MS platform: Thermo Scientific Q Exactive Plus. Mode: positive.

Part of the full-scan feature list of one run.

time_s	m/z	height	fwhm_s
4	113.9634	1.8e6	16
15	88.0756	1.9e6	10
19	114.0911	2.2e6	3
20	113.9635	1.6e6	3
21	158.9611	1.0e6	14
24	113.9635	1.5e6	11
25	88.0756	1.9e6	14
29	114.0911	2.4e6	11
39	241.9993	1.2e6	2
39	169.0456	1.2e6	4
39	146.0296	1.1e6	4
39	218.1084	6.8e5	4
39	94.5452	6.1e5	4
39	257.9767	5.7e5	2
39	239.9662	5.4e5	2
39	225.1161	5.2e5	4
39	232.1239	4.6e5	4
40	112.0867	3.7e6	4
40	91.5422	3.6e6	3
40	100.0241	3.0e6	3
40	190.9790	3.0e6	4
40	153.9482	2.5e6	4
40	98.0134	2.1e6	4
40	83.5359	2.0e6	3
40	123.0401	1.9e6	3
40	143.9966	1.8e6	3
40	83.0376	1.5e6	3
40	95.0601	1.5e6	5
40	167.9632	1.4e6	4
40	103.1228	1.4e6	3
40	84.0114	1.3e6	3
40	167.0126	1.3e6	3
40	105.9628	1.2e6	4
40	194.9747	1.2e6	4
40	83.0147	1.1e6	3
40	81.5206	1.1e6	3
40	129.0198	1.1e6	4
40	112.9665	9.6e5	4
40	228.6135	8.8e5	4
40	152.0358	8.8e5	4
40	95.0437	7.7e5	3
40	169.9600	7.3e5	4
40	107.9596	7.1e5	4
40	83.0388	6.9e5	3
40	149.5971	6.1e5	4
40	140.9613	6.0e5	4
40	92.5409	5.8e5	3
40	91.0273	5.4e5	3
40	86.9926	4.9e5	3
40	145.7413	4.9e5	4
40	150.4132	4.7e5	4
40	171.9588	4.7e5	4
40	92.0426	4.5e5	3
40	285.1803	1.5e6	3
40	102.5089	4.5e5	4
41	129.5758	3.0e6	3
41	161.1282	2.3e6	3
41	225.6081	1.8e6	4
41	232.6159	1.8e6	3
41	276.1549	1.6e6	3
41	155.4129	1.6e6	4
41	150.7412	1.2e6	4
41	185.6076	1.1e6	3
41	138.5810	1.0e6	3
41	99.5120	9.5e5	5
41	218.1495	8.0e5	3
41	218.1024	7.7e5	3
41	101.5627	6.8e5	2
41	298.1867	6.0e5	5
41	204.1339	5.3e5	3
41	190.0894	4.9e5	3
41	144.1017	4.9e5	2
41	260.1965	4.5e5	5
42	129.1019	2.9e6	3
42	309.1649	2.7e6	3
42	85.0841	2.2e6	3
42	262.1393	2.1e6	3
42	174.1178	1.7e6	3
42	121.5698	1.6e6	3
42	163.1074	1.1e6	3
42	193.0892	9.9e5	3
42	148.1096	9.7e5	3
42	160.0840	9.7e5	3
42	211.5884	9.5e5	3
42	471.2172	8.0e5	3
42	131.5732	7.9e5	3
42	175.1438	7.7e5	5
42	243.1085	7.5e5	3
42	146.0809	7.5e5	3
42	168.1129	7.2e5	3
42	187.0891	5.9e5	3
42	82.0652	5.8e5	3
42	295.1494	5.5e5	2
42	182.0970	5.2e5	3
42	114.0603	5.1e5	3
42	328.1246	4.7e5	3
42	112.0754	4.7e5	2
42	194.0970	4.4e5	3
43	194.0323	2.9e6	4
43	279.0850	8.9e5	2
43	169.0943	7.9e5	5
43	317.0408	5.5e5	3
43	182.0920	4.5e5	7
43	390.9465	2.8e6	3
43	306.9854	2.5e6	3
43	168.0420	8.3e5	3
43	190.1567	5.9e5	5
44	190.9115	3.0e6	4
44	84.9113	2.9e6	4
44	311.0764	1.4e6	2
44	86.9086	1.2e6	4
44	357.1164	8.8e5	4
44	213.0744	6.9e5	4
44	429.2394	6.4e5	5
45	246.1809	3.5e6	4
45	177.5976	1.4e6	3
45	324.0953	9.2e5	3
45	380.0947	7.8e5	5
45	122.0706	6.7e5	5
46	310.8281	2.9e6	2
46	171.0164	2.5e6	2
46	176.8938	2.4e6	3
46	145.0969	2.0e6	3
46	286.1393	1.9e6	9
46	376.1107	1.9e6	4
46	172.0004	1.8e6	2
46	160.0736	1.6e6	3
46	243.1448	1.6e6	4
46	363.1755	1.4e6	3
46	143.5733	1.3e6	6
46	322.1615	1.1e6	3
46	338.1441	1.0e6	5
46	252.1340	9.7e5	5
46	303.1546	7.1e5	3
46	333.1651	6.7e5	4
46	176.5841	6.4e5	4
46	337.1711	6.3e5	5
46	374.0953	6.0e5	3
46	241.0306	5.9e5	5
46	224.0761	5.3e5	4
46	244.1653	5.3e5	3
46	223.9718	3.7e6	2
46	126.0217	3.5e6	4
46	178.0707	3.4e6	5
46	337.1610	3.3e6	3
46	253.1291	3.3e6	4
46	115.0863	2.9e6	5
46	225.1230	2.7e6	3
46	338.1551	2.3e6	4
46	255.1335	2.3e6	2
46	242.1606	2.1e6	2
46	268.1026	2.0e6	6
46	191.0658	1.9e6	3
46	177.0995	1.4e6	3
46	290.0630	1.4e6	2
46	705.1832	1.2e6	4
46	259.1396	1.2e6	9
46	317.1449	1.0e6	4
46	306.0578	7.2e5	3
46	319.1498	6.2e5	8
46	101.0708	6.1e5	3
46	305.1088	5.3e5	3
47	132.0653	3.8e6	3
47	309.1286	3.7e6	3
47	204.0975	3.0e6	4
47	188.9111	3.0e6	3
47	203.0521	3.0e6	3
47	112.8954	2.8e6	3
47	255.0971	2.4e6	3
47	396.1855	2.4e6	3
47	156.0418	2.4e6	2
47	289.1501	2.3e6	4
47	378.1751	2.1e6	6
47	378.1864	2.0e6	2
47	233.0418	1.7e6	3
47	177.0865	1.5e6	3
47	164.0915	1.3e6	4
47	408.1979	1.2e6	2
47	250.1281	1.2e6	6
47	314.0743	1.1e6	3
47	270.1002	1.1e6	3
47	243.1337	9.8e5	7
47	346.1602	8.2e5	2
47	232.1177	7.6e5	6
47	272.1712	7.5e5	3
47	242.1131	7.4e5	6
47	197.5949	6.5e5	3
47	188.0662	6.0e5	3
47	234.1078	5.8e5	3
47	278.0976	5.6e5	3
47	376.1454	5.5e5	4
48	235.0920	2.8e6	4
48	187.0709	2.4e6	3
48	282.1179	1.8e6	5
48	543.1306	1.8e6	3
48	584.1571	1.8e6	3
48	262.1029	1.8e6	6
48	192.0863	1.5e6	6
48	243.0375	1.4e6	3
48	204.6028	1.4e6	3
